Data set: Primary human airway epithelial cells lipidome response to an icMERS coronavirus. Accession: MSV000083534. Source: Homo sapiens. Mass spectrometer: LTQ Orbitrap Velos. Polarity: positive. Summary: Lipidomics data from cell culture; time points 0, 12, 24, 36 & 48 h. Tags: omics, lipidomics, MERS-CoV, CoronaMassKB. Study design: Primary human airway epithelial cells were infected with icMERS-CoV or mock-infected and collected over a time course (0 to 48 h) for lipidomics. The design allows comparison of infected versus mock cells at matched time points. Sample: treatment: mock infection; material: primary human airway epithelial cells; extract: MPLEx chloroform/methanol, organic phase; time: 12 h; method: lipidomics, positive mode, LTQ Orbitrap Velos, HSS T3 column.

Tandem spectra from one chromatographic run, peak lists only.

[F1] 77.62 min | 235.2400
peak	peak_mz	Int.
1	132.1673	30.9
2	138.1441	80.0
3	139.0374	5.2
4	153.1993	5.7
5	175.1398	12.0
6	177.2017	6.9
7	178.1891	100.0
8	192.9741	38.8
9	217.2507	21.3
10	218.1968	10.2

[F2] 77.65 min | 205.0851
peak	peak_mz	Int.
1	104.1398	20.3
2	145.0697	8.2
3	147.0141	24.7
4	148.0581	23.7
5	149.0269	82.8
6	162.1973	11.3
7	163.1062	100.0
8	163.9692	28.9
9	187.2201	50.0
10	188.1561	40.4

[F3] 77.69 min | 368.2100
peak	peak_mz	Int.
1	132.1112	100.0
2	283.1983	1.4
3	308.1830	3.4
4	309.2650	2.4
5	310.0551	7.1
6	311.2919	1.3
7	322.2401	1.7
8	350.2732	10.3
9	351.2941	7.4

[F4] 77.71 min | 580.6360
peak	peak_mz	Int.
1	268.2808	7.5
2	296.3629	15.7
3	520.5646	5.1
4	562.7511	100.0
5	563.7159	68.5

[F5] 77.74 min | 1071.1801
peak	peak_mz	Int.
1	967.4592	10.3
2	986.5840	16.5
3	993.1632	9.3
4	1009.2344	14.6
5	1011.2935	31.7
6	1035.4351	18.0
7	1041.9056	9.9
8	1053.3269	100.0
9	1054.4329	62.7
10	1055.3947	9.9

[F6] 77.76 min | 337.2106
peak	peak_mz	Int.
1	179.0049	13.4
2	249.1768	12.1
3	252.0535	12.9
4	263.2614	10.6
5	277.1401	21.5
6	279.1272	18.3
7	295.2069	14.5
8	309.2690	10.4
9	319.2102	100.0
10	320.1881	12.2

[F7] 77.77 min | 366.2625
peak	peak_mz	Int.
1	106.9026	38.7
2	107.9666	48.5
3	109.1011	44.6
4	154.1196	100.0
5	191.2061	28.5
6	268.3001	70.6
7	281.1149	46.3
8	284.2961	46.1
9	309.0008	35.4
10	315.2838	28.5

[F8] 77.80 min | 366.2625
peak	peak_mz	Int.
1	267.0947	9.7
2	282.2211	13.8
3	306.3192	60.6
4	307.3543	22.7
5	308.3001	23.8
6	309.0771	52.7
7	323.1644	9.7
8	331.3374	13.2
9	348.2960	100.0
10	349.4197	71.0

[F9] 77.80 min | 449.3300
peak	peak_mz	Int.
1	95.0854	88.2
2	108.8454	52.9
3	109.1006	100.0
4	117.0675	57.6
5	123.1162	95.8
6	138.0009	62.6
7	148.0054	54.9
8	156.9605	52.2
9	283.2759	57.3
10	355.0612	56.8

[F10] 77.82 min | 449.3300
peak	peak_mz	Int.
1	290.3460	20.5
2	291.1809	16.9
3	363.9300	24.0
4	389.4221	27.2
5	390.4325	13.7
6	391.4360	20.6
7	413.4507	16.7
8	431.3924	100.0
9	432.5068	35.8
10	433.2738	15.9

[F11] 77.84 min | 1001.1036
peak	peak_mz	Int.
1	507.6995	20.4
2	670.1252	19.0
3	882.7656	26.0
4	916.3885	43.3
5	941.3231	28.7
6	972.3645	24.7
7	983.3025	100.0
8	984.2421	88.0
9	985.0801	37.2
10	992.9507	22.1

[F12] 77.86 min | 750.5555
peak	peak_mz	Int.
1	387.0521	23.3
2	626.6104	21.3
3	665.3761	46.6
4	666.0361	17.7
5	693.5295	17.5
6	707.7081	100.0
7	715.4003	17.4
8	722.5087	20.1
9	732.6531	77.9
10	733.4257	35.8
